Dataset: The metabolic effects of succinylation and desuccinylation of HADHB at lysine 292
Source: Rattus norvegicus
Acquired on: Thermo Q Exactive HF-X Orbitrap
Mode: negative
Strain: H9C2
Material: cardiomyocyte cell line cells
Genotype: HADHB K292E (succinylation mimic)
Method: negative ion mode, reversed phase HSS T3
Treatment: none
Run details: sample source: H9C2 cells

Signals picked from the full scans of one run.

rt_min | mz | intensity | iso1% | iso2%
1.91 | 377.0324 | 7.6e5 | - | -
1.91 | 96.9864 | 6.0e5 | - | -
1.91 | 94.0287 | 5.2e5 | - | -
1.92 | 223.0185 | 5.0e6 | - | -
1.92 | 165.0182 | 1.7e6 | - | -
1.92 | 298.9311 | 7.4e5 | - | -
1.92 | 173.0447 | 5.5e5 | - | -
1.92 | 327.9343 | 5.4e5 | - | -
1.93 | 280.9782 | 9.0e5 | - | -
1.93 | 242.0793 | 5.8e5 | - | -
1.95 | 265.0938 | 3.4e6 | - | -
1.95 | 394.0732 | 1.5e6 | - | -
1.95 | 301.0703 | 9.9e5 | - | -
1.95 | 172.1417 | 7.0e5 | - | -
1.95 | 355.0826 | 6.2e5 | - | -
1.95 | 187.0005 | 5.1e5 | - | -
1.95 | 429.0876 | 4.9e5 | - | -
1.96 | 305.0222 | 2.5e6 | - | -
1.96 | 260.9759 | 1.7e6 | - | -
1.96 | 282.9567 | 1.2e6 | - | -
1.96 | 259.1300 | 1.2e6 | - | -
1.96 | 195.8102 | 7.5e5 | - | -
1.96 | 148.0425 | 7.1e5 | - | -
1.96 | 191.0553 | 6.1e5 | - | -
1.96 | 570.1312 | 5.9e5 | - | -
1.96 | 110.0348 | 5.7e5 | - | -
1.96 | 364.9591 | 4.9e5 | - | -
1.97 | 547.9577 | 2.1e6 | - | -
1.97 | 261.0549 | 9.6e5 | - | -
1.97 | 387.0268 | 9.3e5 | - | -
1.97 | 563.1519 | 7.2e5 | - | -
1.97 | 506.0914 | 6.7e5 | - | -
1.97 | 143.0202 | 6.1e5 | - | -
1.98 | 258.9133 | 1.0e6 | - | -
1.98 | 137.0715 | 7.7e5 | - | -
1.98 | 441.0921 | 7.2e5 | - | -
1.98 | 463.9974 | 6.2e5 | - | -
1.98 | 196.0471 | 5.2e5 | - | -
2.00 | 495.5998 | 2.4e6 | 50 | -
2.00 | 144.1019 | 1.2e6 | - | -
